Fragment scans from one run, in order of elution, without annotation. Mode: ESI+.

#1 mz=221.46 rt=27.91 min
221.47 | 1.00
202.60 | 0.03
202.33 | 0.14
202.25 | 0.59
202.17 | 0.14
196.95 | 0.03
196.93 | 0.11
196.89 | 0.06
196.85 | 0.32
196.80 | 0.10
196.77 | 0.09
196.75 | 0.04
184.22 | 0.04
184.00 | 0.03
180.00 | 0.03
140.52 | 0.03
137.54 | 0.03
110.00 | 0.03
108.37 | 0.03
105.52 | 0.03
87.51 | 0.03
87.49 | 0.08
87.46 | 0.04
83.55 | 0.03
83.01 | 0.05
73.58 | 0.15
73.57 | 0.08
64.28 | 0.02

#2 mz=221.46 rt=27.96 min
221.47 | 1.00
202.60 | 0.03
202.25 | 0.58
197.01 | 0.02
196.92 | 0.09
196.84 | 0.32
196.76 | 0.08
184.20 | 0.04
182.92 | 0.02
154.10 | 0.03
138.22 | 0.03
90.19 | 0.03
88.34 | 0.03
87.49 | 0.05
83.01 | 0.06
73.58 | 0.15
64.37 | 0.03
62.75 | 0.02
54.04 | 0.03
52.98 | 0.02

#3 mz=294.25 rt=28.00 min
294.25 | 0.47
268.53 | 0.02
221.45 | 1.00
202.33 | 0.15
202.25 | 0.58
202.17 | 0.16
202.08 | 0.03
197.00 | 0.03
196.94 | 0.04
196.93 | 0.11
196.89 | 0.07
196.87 | 0.03
196.85 | 0.32
196.80 | 0.10
196.77 | 0.11
184.20 | 0.03
141.30 | 0.02
127.55 | 0.03
120.18 | 0.02
96.77 | 0.02
91.69 | 0.02
87.73 | 0.03
87.49 | 0.07
87.46 | 0.04
83.01 | 0.06
73.56 | 0.14
72.42 | 0.02

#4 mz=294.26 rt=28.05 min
294.35 | 0.03
294.32 | 0.07
294.29 | 0.47
287.06 | 0.03
286.74 | 0.03
243.85 | 0.03
223.87 | 0.03
221.51 | 0.04
221.47 | 1.00
202.42 | 0.03
202.33 | 0.16
202.25 | 0.60
202.17 | 0.17
197.01 | 0.03
196.93 | 0.09
196.90 | 0.07
196.85 | 0.35
196.80 | 0.08
196.77 | 0.10
196.75 | 0.03
184.12 | 0.03
138.04 | 0.03
124.60 | 0.03
88.38 | 0.03
87.49 | 0.07
87.46 | 0.04
83.01 | 0.06
73.57 | 0.15

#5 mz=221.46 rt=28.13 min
221.46 | 1.00
202.41 | 0.03
202.33 | 0.16
202.25 | 0.58
202.19 | 0.03
202.16 | 0.15
196.93 | 0.10
196.90 | 0.05
196.85 | 0.34
196.83 | 0.03
196.82 | 0.03
196.80 | 0.09
196.77 | 0.11
196.75 | 0.04
196.72 | 0.03
184.11 | 0.03
142.21 | 0.03
140.58 | 0.03
140.46 | 0.03
87.49 | 0.08
87.46 | 0.04
83.00 | 0.05
74.81 | 0.03
73.58 | 0.16
73.57 | 0.03
70.91 | 0.02
63.71 | 0.02
53.40 | 0.03

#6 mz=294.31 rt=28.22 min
294.39 | 0.03
294.33 | 0.49
287.50 | 0.02
221.51 | 0.03
221.48 | 0.05
221.46 | 1.00
221.34 | 0.02
220.21 | 0.03
205.40 | 0.02
202.33 | 0.14
202.25 | 0.60
202.17 | 0.15
201.90 | 0.03
196.95 | 0.04
196.93 | 0.09
196.90 | 0.06
196.85 | 0.34
196.80 | 0.07
196.77 | 0.13
184.09 | 0.03
183.95 | 0.03
144.71 | 0.03
87.49 | 0.08
83.35 | 0.02
83.01 | 0.07
76.29 | 0.02
73.58 | 0.16
73.58 | 0.06

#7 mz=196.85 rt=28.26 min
196.98 | 0.09
196.93 | 0.32
196.90 | 0.18
196.87 | 0.16
196.85 | 1.00
196.80 | 0.21
196.77 | 0.36
196.75 | 0.12
177.73 | 0.09
173.23 | 0.07
126.23 | 0.07
123.01 | 0.08
106.04 | 0.07
98.00 | 0.07
87.51 | 0.17
87.49 | 0.20
84.88 | 0.07
83.00 | 0.19
79.62 | 0.07
73.59 | 0.43
73.58 | 0.26
65.86 | 0.08
60.22 | 0.06
57.81 | 0.06
55.36 | 0.53
52.45 | 0.06

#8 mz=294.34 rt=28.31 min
294.33 | 0.47
221.56 | 0.03
221.48 | 0.04
221.45 | 1.00
221.42 | 0.03
219.26 | 0.02
209.03 | 0.03
203.89 | 0.02
202.33 | 0.14
202.25 | 0.59
202.23 | 0.03
202.17 | 0.14
202.08 | 0.03
196.93 | 0.11
196.89 | 0.06
196.85 | 0.33
196.80 | 0.08
196.77 | 0.10
183.50 | 0.03
179.09 | 0.03
163.25 | 0.03
153.08 | 0.03
126.01 | 0.03
125.30 | 0.03
90.24 | 0.03
87.49 | 0.08
83.01 | 0.06
73.58 | 0.15

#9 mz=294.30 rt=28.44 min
294.33 | 0.46
266.12 | 0.03
221.45 | 1.00
219.14 | 0.03
213.89 | 0.02
202.25 | 0.59
196.93 | 0.10
196.85 | 0.34
196.77 | 0.10
196.72 | 0.03
183.93 | 0.03
140.85 | 0.03
109.04 | 0.03
97.93 | 0.03
87.49 | 0.06
85.51 | 0.03
83.00 | 0.06
77.35 | 0.03
75.37 | 0.02
73.58 | 0.14
71.45 | 0.02

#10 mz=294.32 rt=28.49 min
294.42 | 0.04
294.34 | 0.46
294.28 | 0.06
247.11 | 0.03
240.98 | 0.03
221.45 | 1.00
202.34 | 0.14
202.25 | 0.56
202.17 | 0.14
196.93 | 0.09
196.89 | 0.05
196.85 | 0.32
196.80 | 0.08
196.77 | 0.11
165.32 | 0.03
104.73 | 0.02
94.78 | 0.03
90.23 | 0.03
90.21 | 0.03
87.51 | 0.04
87.50 | 0.03
87.49 | 0.07
87.46 | 0.05
83.01 | 0.05
79.25 | 0.03
73.59 | 0.13
73.58 | 0.05
71.06 | 0.03

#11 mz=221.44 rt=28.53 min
221.46 | 0.11
221.44 | 1.00
202.61 | 0.02
202.34 | 0.15
202.26 | 0.60
202.17 | 0.14
196.93 | 0.12
196.90 | 0.05
196.85 | 0.34
196.80 | 0.07
196.77 | 0.09
196.71 | 0.03
184.13 | 0.03
158.12 | 0.02
140.95 | 0.03
112.56 | 0.03
111.81 | 0.03
98.76 | 0.02
90.16 | 0.03
89.84 | 0.02
87.51 | 0.03
87.49 | 0.07
87.47 | 0.04
86.96 | 0.03
83.36 | 0.03
83.00 | 0.07
73.59 | 0.06
73.58 | 0.15

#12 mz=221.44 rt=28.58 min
221.44 | 1.00
202.34 | 0.16
202.25 | 0.59
202.23 | 0.03
202.17 | 0.16
202.09 | 0.03
196.98 | 0.02
196.95 | 0.03
196.93 | 0.10
196.90 | 0.08
196.85 | 0.31
196.80 | 0.08
196.77 | 0.10
184.05 | 0.03
183.91 | 0.03
183.69 | 0.02
113.45 | 0.03
102.43 | 0.02
94.98 | 0.02
90.20 | 0.04
90.06 | 0.03
87.51 | 0.04
87.49 | 0.06
87.46 | 0.04
83.01 | 0.06
73.59 | 0.04
73.58 | 0.16
73.00 | 0.03

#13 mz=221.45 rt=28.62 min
221.49 | 0.03
221.45 | 1.00
221.41 | 0.04
217.13 | 0.02
202.42 | 0.03
202.34 | 0.16
202.25 | 0.59
202.17 | 0.17
200.60 | 0.03
196.93 | 0.10
196.89 | 0.05
196.85 | 0.34
196.80 | 0.07
196.77 | 0.11
184.13 | 0.03
184.06 | 0.04
171.91 | 0.02
146.29 | 0.02
120.20 | 0.03
116.75 | 0.03
111.72 | 0.03
94.28 | 0.03
87.51 | 0.04
87.49 | 0.07
87.46 | 0.05
83.00 | 0.06
73.59 | 0.13
73.59 | 0.07

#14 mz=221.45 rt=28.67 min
221.45 | 1.00
218.42 | 0.03
214.30 | 0.03
204.03 | 0.02
202.34 | 0.16
202.25 | 0.58
202.17 | 0.15
197.21 | 0.03
196.93 | 0.10
196.90 | 0.05
196.85 | 0.32
196.80 | 0.09
196.77 | 0.09
196.75 | 0.04
196.72 | 0.04
186.63 | 0.02
184.05 | 0.03
159.41 | 0.02
87.49 | 0.07
87.46 | 0.03
83.00 | 0.07
80.86 | 0.03
78.93 | 0.02
77.83 | 0.02
73.58 | 0.15
73.57 | 0.03
67.28 | 0.02
53.29 | 0.03

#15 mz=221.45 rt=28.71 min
221.45 | 1.00
202.34 | 0.14
202.25 | 0.56
202.17 | 0.16
196.95 | 0.03
196.93 | 0.11
196.90 | 0.06
196.85 | 0.33
196.80 | 0.09
196.77 | 0.09
196.75 | 0.04
184.12 | 0.03
165.46 | 0.02
147.88 | 0.03
146.06 | 0.02
141.79 | 0.03
119.55 | 0.02
102.83 | 0.03
87.51 | 0.04
87.49 | 0.06
87.46 | 0.03
83.00 | 0.06
73.59 | 0.05
73.59 | 0.13
73.58 | 0.05
73.13 | 0.02
60.59 | 0.02
55.85 | 0.02

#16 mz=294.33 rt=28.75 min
294.36 | 0.46
275.76 | 0.02
260.97 | 0.03
236.74 | 0.02
222.88 | 0.03
221.45 | 1.00
202.25 | 0.58
196.93 | 0.11
196.85 | 0.34
196.77 | 0.11
193.34 | 0.03
166.66 | 0.02
162.05 | 0.03
160.67 | 0.03
93.98 | 0.03
87.49 | 0.07
83.00 | 0.06
73.59 | 0.12

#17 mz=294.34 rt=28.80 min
294.35 | 0.47
294.32 | 0.05
266.75 | 0.03
253.71 | 0.03
221.48 | 0.04
221.44 | 1.00
221.40 | 0.03
209.02 | 0.03
202.34 | 0.14
202.26 | 0.57
202.17 | 0.15
197.00 | 0.03
196.99 | 0.03
196.93 | 0.11
196.90 | 0.07
196.85 | 0.34
196.80 | 0.09
196.77 | 0.10
196.75 | 0.03
184.11 | 0.03
129.26 | 0.03
121.58 | 0.03
102.36 | 0.03
87.51 | 0.03
87.49 | 0.06
87.46 | 0.04
83.00 | 0.05
73.59 | 0.16

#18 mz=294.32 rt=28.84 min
294.30 | 0.40
221.45 | 1.00
202.34 | 0.16
202.25 | 0.56
202.23 | 0.06
202.22 | 0.03
202.17 | 0.15
196.95 | 0.03
196.93 | 0.11
196.89 | 0.07
196.87 | 0.03
196.85 | 0.34
196.80 | 0.08
196.77 | 0.10
196.75 | 0.05
188.69 | 0.02
184.11 | 0.03
159.78 | 0.03
125.31 | 0.02
121.26 | 0.03
115.43 | 0.02
100.38 | 0.02
87.49 | 0.06
87.46 | 0.03
83.00 | 0.07
82.05 | 0.02
74.96 | 0.03
73.57 | 0.13

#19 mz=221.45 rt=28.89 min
221.45 | 1.00
202.34 | 0.13
202.25 | 0.58
202.17 | 0.17
196.95 | 0.03
196.93 | 0.11
196.90 | 0.06
196.87 | 0.03
196.85 | 0.34
196.80 | 0.10
196.77 | 0.11
196.75 | 0.03
196.12 | 0.03
193.40 | 0.03
184.17 | 0.03
184.10 | 0.04
183.89 | 0.03
140.45 | 0.03
138.05 | 0.03
137.79 | 0.03
87.51 | 0.03
87.49 | 0.09
87.46 | 0.04
83.01 | 0.08
77.49 | 0.03
73.59 | 0.03
73.58 | 0.09
73.58 | 0.10

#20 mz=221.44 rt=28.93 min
221.44 | 1.00
202.33 | 0.15
202.25 | 0.58
196.93 | 0.11
196.85 | 0.33
196.77 | 0.13
119.97 | 0.02
93.54 | 0.03
89.32 | 0.02
87.49 | 0.07
83.01 | 0.06
78.05 | 0.02
73.58 | 0.13
67.69 | 0.02
61.05 | 0.02
54.04 | 0.03

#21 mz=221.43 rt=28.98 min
221.46 | 0.05
221.44 | 1.00
221.41 | 0.04
209.81 | 0.02
205.49 | 0.02
202.61 | 0.03
202.33 | 0.15
202.27 | 0.03
202.25 | 0.57
202.23 | 0.03
202.17 | 0.16
196.93 | 0.08
196.90 | 0.07
196.85 | 0.33
196.81 | 0.09
196.77 | 0.09
196.76 | 0.04
188.68 | 0.03
184.02 | 0.03
175.96 | 0.02
133.50 | 0.02
90.74 | 0.03
87.52 | 0.03
87.49 | 0.07
83.49 | 0.02
83.00 | 0.06
73.59 | 0.16
68.03 | 0.02

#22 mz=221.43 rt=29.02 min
221.46 | 0.08
221.44 | 1.00
221.40 | 0.04
218.61 | 0.03
216.16 | 0.03
202.33 | 0.15
202.29 | 0.04
202.25 | 0.59
202.17 | 0.16
196.95 | 0.02
196.93 | 0.11
196.90 | 0.07
196.85 | 0.33
196.80 | 0.10
196.77 | 0.10
184.09 | 0.03
183.29 | 0.03
180.77 | 0.02
153.06 | 0.03
144.89 | 0.03
140.91 | 0.03
116.89 | 0.03
87.51 | 0.03
87.49 | 0.06
83.00 | 0.06
73.59 | 0.03
73.58 | 0.17
57.87 | 0.03

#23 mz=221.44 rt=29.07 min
221.44 | 1.00
202.61 | 0.03
202.34 | 0.15
202.28 | 0.02
202.25 | 0.59
202.23 | 0.04
202.17 | 0.15
197.01 | 0.03
196.93 | 0.12
196.90 | 0.06
196.85 | 0.35
196.82 | 0.05
196.80 | 0.10
196.77 | 0.11
196.76 | 0.03
147.72 | 0.02
101.54 | 0.02
97.87 | 0.03
96.01 | 0.03
87.51 | 0.03
87.49 | 0.07
87.48 | 0.03
83.01 | 0.06
74.42 | 0.03
73.58 | 0.14
73.58 | 0.09
72.07 | 0.03
60.77 | 0.02

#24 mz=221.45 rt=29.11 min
221.45 | 1.00
216.18 | 0.02
202.34 | 0.15
202.25 | 0.57
202.17 | 0.15
196.93 | 0.11
196.90 | 0.06
196.88 | 0.05
196.85 | 0.32
196.80 | 0.08
196.77 | 0.12
196.75 | 0.03
184.08 | 0.03
184.00 | 0.04
179.24 | 0.03
140.91 | 0.03
140.37 | 0.02
98.55 | 0.03
89.96 | 0.03
87.51 | 0.03
87.49 | 0.06
87.47 | 0.04
83.01 | 0.06
73.58 | 0.10
73.58 | 0.09
63.96 | 0.02
57.36 | 0.02
51.57 | 0.02

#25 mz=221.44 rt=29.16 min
221.44 | 1.00
221.40 | 0.04
202.60 | 0.03
202.33 | 0.13
202.25 | 0.57
202.20 | 0.03
202.17 | 0.14
196.93 | 0.11
196.90 | 0.08
196.85 | 0.32
196.80 | 0.10
196.77 | 0.10
196.75 | 0.03
181.97 | 0.03
140.96 | 0.03
127.95 | 0.03
125.37 | 0.02
119.09 | 0.03
105.27 | 0.02
87.51 | 0.03
87.49 | 0.05
87.47 | 0.04
83.01 | 0.05
76.80 | 0.03
73.59 | 0.04
73.59 | 0.03
73.59 | 0.13
58.85 | 0.03

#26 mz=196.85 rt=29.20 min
196.95 | 0.13
196.93 | 0.30
196.90 | 0.22
196.85 | 1.00
196.80 | 0.28
196.77 | 0.28
196.75 | 0.11
184.88 | 0.09
183.86 | 0.10
180.28 | 0.08
167.91 | 0.07
137.83 | 0.07
115.75 | 0.09
114.42 | 0.07
90.08 | 0.10
87.51 | 0.09
87.49 | 0.20
87.48 | 0.10
83.00 | 0.24
73.59 | 0.11
73.59 | 0.49
73.58 | 0.18
72.51 | 0.08
65.59 | 0.08
64.56 | 0.08
55.60 | 0.09
55.36 | 0.49
53.35 | 0.07

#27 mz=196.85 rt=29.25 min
196.95 | 0.09
196.93 | 0.27
196.90 | 0.23
196.88 | 0.10
196.85 | 1.00
196.80 | 0.29
196.77 | 0.30
196.76 | 0.12
159.99 | 0.08
150.17 | 0.07
149.57 | 0.07
131.71 | 0.06
130.87 | 0.07
111.29 | 0.07
101.17 | 0.07
87.49 | 0.19
87.47 | 0.13
84.54 | 0.08
83.01 | 0.18
81.52 | 0.07
77.81 | 0.07
73.58 | 0.48
71.98 | 0.07
66.94 | 0.07
63.10 | 0.07
61.51 | 0.06
58.69 | 0.07
55.36 | 0.48

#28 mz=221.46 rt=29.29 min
221.45 | 1.00
202.34 | 0.14
202.25 | 0.59
202.17 | 0.15
196.95 | 0.03
196.93 | 0.10
196.90 | 0.05
196.87 | 0.05
196.85 | 0.32
196.80 | 0.08
196.77 | 0.10
196.73 | 0.03
184.07 | 0.04
155.52 | 0.02
141.56 | 0.03
141.46 | 0.02
90.13 | 0.02
87.51 | 0.04
87.51 | 0.03
87.49 | 0.05
87.47 | 0.03
83.01 | 0.07
78.47 | 0.03
74.30 | 0.03
73.98 | 0.03
73.58 | 0.13
53.38 | 0.03
51.26 | 0.02

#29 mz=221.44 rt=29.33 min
221.45 | 1.00
221.42 | 0.04
202.42 | 0.03
202.34 | 0.14
202.25 | 0.59
202.17 | 0.16
197.01 | 0.02
197.01 | 0.02
196.93 | 0.09
196.90 | 0.09
196.85 | 0.33
196.81 | 0.08
196.77 | 0.10
196.72 | 0.05
190.78 | 0.02
183.99 | 0.03
180.98 | 0.03
168.12 | 0.03
147.98 | 0.02
108.91 | 0.03
108.62 | 0.02
98.81 | 0.02
90.22 | 0.02
87.49 | 0.08
83.01 | 0.07
73.59 | 0.15
73.58 | 0.04
51.88 | 0.02

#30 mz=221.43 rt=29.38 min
221.47 | 0.03
221.43 | 1.00
202.25 | 0.59
200.11 | 0.02
196.93 | 0.10
196.85 | 0.33
196.77 | 0.09
118.35 | 0.03
102.80 | 0.03
87.49 | 0.07
87.47 | 0.04
86.21 | 0.02
83.01 | 0.06
78.31 | 0.03
75.09 | 0.02
73.58 | 0.11
66.75 | 0.02
54.00 | 0.03

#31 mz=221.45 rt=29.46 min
221.46 | 1.00
202.34 | 0.13
202.25 | 0.59
202.17 | 0.15
196.94 | 0.11
196.90 | 0.05
196.88 | 0.03
196.86 | 0.36
196.81 | 0.08
196.77 | 0.09
196.76 | 0.03
184.06 | 0.04
174.58 | 0.03
148.24 | 0.02
146.72 | 0.03
140.89 | 0.04
132.85 | 0.03
120.57 | 0.02
96.28 | 0.03
87.49 | 0.06
87.47 | 0.05
83.01 | 0.04
74.83 | 0.02
73.59 | 0.03
73.58 | 0.17
73.57 | 0.03
68.84 | 0.03
67.84 | 0.03

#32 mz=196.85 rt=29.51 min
196.93 | 0.31
196.90 | 0.17
196.85 | 1.00
196.80 | 0.21
196.77 | 0.28
193.00 | 0.06
185.45 | 0.07
183.98 | 0.10
152.35 | 0.08
131.54 | 0.07
119.22 | 0.07
116.94 | 0.07
104.94 | 0.08
96.00 | 0.07
90.89 | 0.09
89.82 | 0.09
87.49 | 0.07
87.49 | 0.19
87.47 | 0.10
83.01 | 0.20
77.82 | 0.07
73.58 | 0.45
72.51 | 0.08
67.48 | 0.07
65.29 | 0.07
59.26 | 0.08
55.37 | 0.48
50.57 | 0.07

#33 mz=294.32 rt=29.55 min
294.34 | 0.42
277.91 | 0.02
225.47 | 0.03
221.47 | 1.00
202.34 | 0.15
202.25 | 0.57
202.17 | 0.16
196.93 | 0.09
196.85 | 0.34
196.77 | 0.11
184.05 | 0.03
149.36 | 0.03
148.79 | 0.03
138.04 | 0.02
89.85 | 0.03
87.49 | 0.07
86.22 | 0.03
83.01 | 0.07
76.38 | 0.02

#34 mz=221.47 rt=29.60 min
221.47 | 1.00
202.34 | 0.15
202.25 | 0.57
202.17 | 0.15
201.90 | 0.02
196.93 | 0.10
196.90 | 0.06
196.85 | 0.32
196.80 | 0.08
196.77 | 0.09
185.65 | 0.03
166.58 | 0.02
149.07 | 0.03
144.46 | 0.03
133.31 | 0.03
122.19 | 0.02
120.63 | 0.02
107.44 | 0.03
100.12 | 0.02
90.17 | 0.03
87.51 | 0.04
87.49 | 0.07
87.47 | 0.03
83.01 | 0.05
73.60 | 0.03
73.58 | 0.14
57.49 | 0.02
54.05 | 0.02

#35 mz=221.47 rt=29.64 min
221.47 | 1.00
221.13 | 0.03
202.60 | 0.03
202.33 | 0.15
202.25 | 0.57
202.23 | 0.04
202.17 | 0.15
201.98 | 0.03
196.95 | 0.03
196.93 | 0.09
196.90 | 0.06
196.85 | 0.32
196.80 | 0.08
196.77 | 0.11
183.62 | 0.03
160.46 | 0.02
127.02 | 0.03
113.87 | 0.03
90.11 | 0.03
87.77 | 0.02
87.51 | 0.04
87.49 | 0.07
83.01 | 0.06
75.80 | 0.03
73.59 | 0.09
73.59 | 0.12
73.58 | 0.06
69.56 | 0.02

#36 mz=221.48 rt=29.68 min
221.51 | 0.03
221.51 | 0.03
221.48 | 1.00
221.44 | 0.04
205.21 | 0.02
202.34 | 0.15
202.25 | 0.56
202.17 | 0.16
196.93 | 0.09
196.90 | 0.05
196.85 | 0.35
196.82 | 0.03
196.80 | 0.09
196.77 | 0.10
187.23 | 0.02
152.30 | 0.02
131.98 | 0.03
107.05 | 0.03
106.91 | 0.02
87.49 | 0.07
83.01 | 0.06
82.17 | 0.02
81.86 | 0.02
79.06 | 0.02
73.58 | 0.08
73.58 | 0.13
62.63 | 0.03
52.72 | 0.02

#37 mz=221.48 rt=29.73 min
221.48 | 1.00
221.44 | 0.03
202.34 | 0.13
202.25 | 0.56
202.17 | 0.15
196.96 | 0.03
196.93 | 0.10
196.90 | 0.06
196.85 | 0.31
196.80 | 0.08
196.77 | 0.10
190.23 | 0.03
184.07 | 0.04
183.99 | 0.04
183.85 | 0.03
171.08 | 0.03
154.36 | 0.03
140.32 | 0.03
89.02 | 0.03
87.52 | 0.03
87.49 | 0.06
87.47 | 0.04
83.01 | 0.07
73.59 | 0.03
73.58 | 0.06
73.58 | 0.13
67.70 | 0.03
62.91 | 0.03

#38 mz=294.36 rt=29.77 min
294.35 | 0.14
294.32 | 0.46
221.48 | 1.00
202.61 | 0.02
202.34 | 0.17
202.25 | 0.57
202.17 | 0.17
201.90 | 0.03
197.01 | 0.02
196.93 | 0.10
196.90 | 0.04
196.85 | 0.33
196.81 | 0.07
196.77 | 0.11
196.73 | 0.04
172.79 | 0.02
94.55 | 0.03
87.52 | 0.03
87.49 | 0.07
86.64 | 0.02
83.01 | 0.05
79.85 | 0.02
73.57 | 0.02

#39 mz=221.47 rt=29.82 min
221.49 | 0.03
221.47 | 1.00
202.34 | 0.14
202.26 | 0.58
202.17 | 0.15
198.68 | 0.02
197.01 | 0.02
196.94 | 0.10
196.90 | 0.06
196.86 | 0.34
196.83 | 0.04
196.81 | 0.11
196.78 | 0.10
196.73 | 0.02
171.73 | 0.02
140.91 | 0.03
135.13 | 0.02
116.23 | 0.02
115.20 | 0.02
114.04 | 0.02
87.52 | 0.04
87.49 | 0.07
86.54 | 0.02
83.01 | 0.05
79.41 | 0.02
73.58 | 0.16
73.57 | 0.04
60.40 | 0.02

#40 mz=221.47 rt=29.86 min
221.47 | 1.00
218.30 | 0.02
202.34 | 0.17
202.28 | 0.03
202.26 | 0.58
202.23 | 0.03
202.17 | 0.16
196.94 | 0.10
196.91 | 0.06
196.86 | 0.33
196.83 | 0.04
196.81 | 0.07
196.78 | 0.10
196.76 | 0.03
193.02 | 0.02
184.08 | 0.04
157.97 | 0.02
138.04 | 0.03
87.52 | 0.03
87.49 | 0.08
83.01 | 0.06
74.29 | 0.03
73.57 | 0.10
73.57 | 0.07
55.75 | 0.02
54.94 | 0.02
53.33 | 0.03
52.37 | 0.02

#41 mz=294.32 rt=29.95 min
294.40 | 0.05
294.38 | 0.04
294.34 | 0.47
294.30 | 0.04
294.29 | 0.04
238.88 | 0.03
225.89 | 0.03
221.48 | 1.00
202.34 | 0.15
202.25 | 0.58
202.17 | 0.15
196.93 | 0.10
196.90 | 0.07
196.85 | 0.31
196.80 | 0.09
196.77 | 0.10
196.72 | 0.03
163.09 | 0.03
140.58 | 0.03
128.36 | 0.03
115.94 | 0.03
97.51 | 0.02
87.49 | 0.07
87.47 | 0.03
86.47 | 0.03
83.01 | 0.06
73.59 | 0.17
73.58 | 0.03

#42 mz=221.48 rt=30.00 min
221.48 | 1.00
202.42 | 0.03
202.25 | 0.58
196.94 | 0.10
196.86 | 0.33
196.78 | 0.10
183.74 | 0.03
170.20 | 0.03
163.99 | 0.02
144.44 | 0.02
140.93 | 0.02
98.39 | 0.02
97.37 | 0.02
90.19 | 0.03
87.49 | 0.06
83.01 | 0.06
73.58 | 0.11
58.99 | 0.03
54.04 | 0.03

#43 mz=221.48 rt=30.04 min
221.49 | 1.00
202.34 | 0.15
202.28 | 0.03
202.25 | 0.56
202.23 | 0.03
202.22 | 0.03
202.17 | 0.15
196.95 | 0.03
196.93 | 0.12
196.90 | 0.06
196.89 | 0.03
196.85 | 0.33
196.82 | 0.04
196.81 | 0.10
196.78 | 0.11
196.76 | 0.03
183.39 | 0.03
172.61 | 0.03
138.04 | 0.03
135.43 | 0.02
92.20 | 0.02
87.51 | 0.03
87.49 | 0.07
87.47 | 0.04
87.07 | 0.04
83.01 | 0.06
73.58 | 0.10
65.17 | 0.03

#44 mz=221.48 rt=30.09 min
221.52 | 0.03
221.48 | 1.00
202.34 | 0.13
202.29 | 0.03
202.25 | 0.56
202.17 | 0.16
199.59 | 0.03
196.93 | 0.12
196.90 | 0.07
196.87 | 0.05
196.85 | 0.34
196.81 | 0.07
196.77 | 0.11
196.76 | 0.03
191.92 | 0.03
179.07 | 0.03
159.51 | 0.03
132.86 | 0.03
87.51 | 0.03
87.50 | 0.03
87.49 | 0.07
87.47 | 0.03
83.01 | 0.05
74.12 | 0.03
73.59 | 0.03
73.58 | 0.05
73.58 | 0.12
62.64 | 0.03

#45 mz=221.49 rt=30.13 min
221.76 | 0.03
221.49 | 1.00
202.34 | 0.13
202.25 | 0.59
202.17 | 0.14
201.28 | 0.03
197.02 | 0.03
196.97 | 0.03
196.94 | 0.10
196.91 | 0.06
196.89 | 0.03
196.86 | 0.35
196.81 | 0.08
196.78 | 0.09
196.77 | 0.05
196.73 | 0.03
184.06 | 0.03
183.91 | 0.03
183.77 | 0.03
99.73 | 0.03
97.96 | 0.03
87.49 | 0.08
87.48 | 0.03
87.47 | 0.03
83.02 | 0.06
77.84 | 0.03
73.58 | 0.17
60.74 | 0.03

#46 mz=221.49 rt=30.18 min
221.49 | 1.00
202.34 | 0.15
202.25 | 0.58
202.17 | 0.15
196.98 | 0.03
196.94 | 0.11
196.90 | 0.07
196.86 | 0.34
196.81 | 0.08
196.78 | 0.11
196.76 | 0.03
196.73 | 0.03
183.42 | 0.03
177.69 | 0.02
107.90 | 0.03
106.48 | 0.03
105.72 | 0.03
90.24 | 0.02
87.52 | 0.04
87.51 | 0.03
87.49 | 0.07
87.47 | 0.05
83.01 | 0.06
79.70 | 0.02
73.58 | 0.05
73.58 | 0.15
70.88 | 0.02
68.04 | 0.02

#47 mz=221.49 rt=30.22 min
221.49 | 1.00
221.46 | 0.04
202.34 | 0.14
202.26 | 0.60
202.18 | 0.15
202.09 | 0.03
198.43 | 0.03
196.94 | 0.10
196.90 | 0.08
196.86 | 0.34
196.81 | 0.08
196.78 | 0.08
196.76 | 0.03
196.73 | 0.04
190.38 | 0.02
186.75 | 0.02
184.14 | 0.04
156.18 | 0.03
152.87 | 0.02
151.56 | 0.03
97.98 | 0.02
91.51 | 0.02
87.51 | 0.03
87.49 | 0.06
83.01 | 0.06
73.59 | 0.03
73.58 | 0.15
70.73 | 0.03

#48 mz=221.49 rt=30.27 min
221.49 | 1.00
202.25 | 0.58
196.93 | 0.10
196.85 | 0.34
196.77 | 0.09
184.08 | 0.03
167.99 | 0.03
127.73 | 0.02
123.25 | 0.03
122.17 | 0.03
112.82 | 0.02
99.12 | 0.02
87.49 | 0.06
83.02 | 0.06
77.55 | 0.03
73.58 | 0.14
53.40 | 0.03

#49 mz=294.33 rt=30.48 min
294.33 | 0.45
276.84 | 0.03
221.52 | 0.03
221.51 | 0.04
221.48 | 1.00
221.45 | 0.04
221.35 | 0.03
219.17 | 0.02
202.34 | 0.16
202.26 | 0.58
202.17 | 0.14
196.93 | 0.12
196.90 | 0.06
196.85 | 0.31
196.81 | 0.09
196.77 | 0.10
196.73 | 0.04
144.25 | 0.03
133.07 | 0.03
119.84 | 0.02
111.93 | 0.02
111.09 | 0.03
87.50 | 0.02
87.49 | 0.06
87.47 | 0.03
83.02 | 0.05
76.77 | 0.03
76.26 | 0.02

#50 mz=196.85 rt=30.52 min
196.94 | 0.33
196.90 | 0.23
196.88 | 0.11
196.85 | 1.00
196.81 | 0.26
196.77 | 0.28
196.76 | 0.15
184.19 | 0.10
163.28 | 0.07
156.50 | 0.08
150.69 | 0.07
142.75 | 0.07
140.65 | 0.08
133.74 | 0.08
121.90 | 0.07
117.63 | 0.07
87.49 | 0.22
83.01 | 0.20
79.96 | 0.07
73.60 | 0.09
73.59 | 0.07
73.58 | 0.51
73.58 | 0.08
66.04 | 0.07
60.43 | 0.07
55.37 | 0.48
53.41 | 0.07

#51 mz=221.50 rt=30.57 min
221.50 | 1.00
215.79 | 0.03
210.83 | 0.02
202.34 | 0.14
202.25 | 0.57
202.17 | 0.13
197.01 | 0.03
196.98 | 0.03
196.93 | 0.10
196.90 | 0.05
196.85 | 0.34
196.80 | 0.07
196.77 | 0.10
196.75 | 0.03
153.10 | 0.02
122.35 | 0.02
120.91 | 0.03
105.80 | 0.02
90.26 | 0.03
89.87 | 0.03
87.49 | 0.08
83.76 | 0.02
83.02 | 0.05
79.04 | 0.02
78.87 | 0.03
73.57 | 0.16
73.57 | 0.04
53.63 | 0.02

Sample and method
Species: Actinomycetes
Title: T ISH SEVEN STRAIN MODELLING
Repository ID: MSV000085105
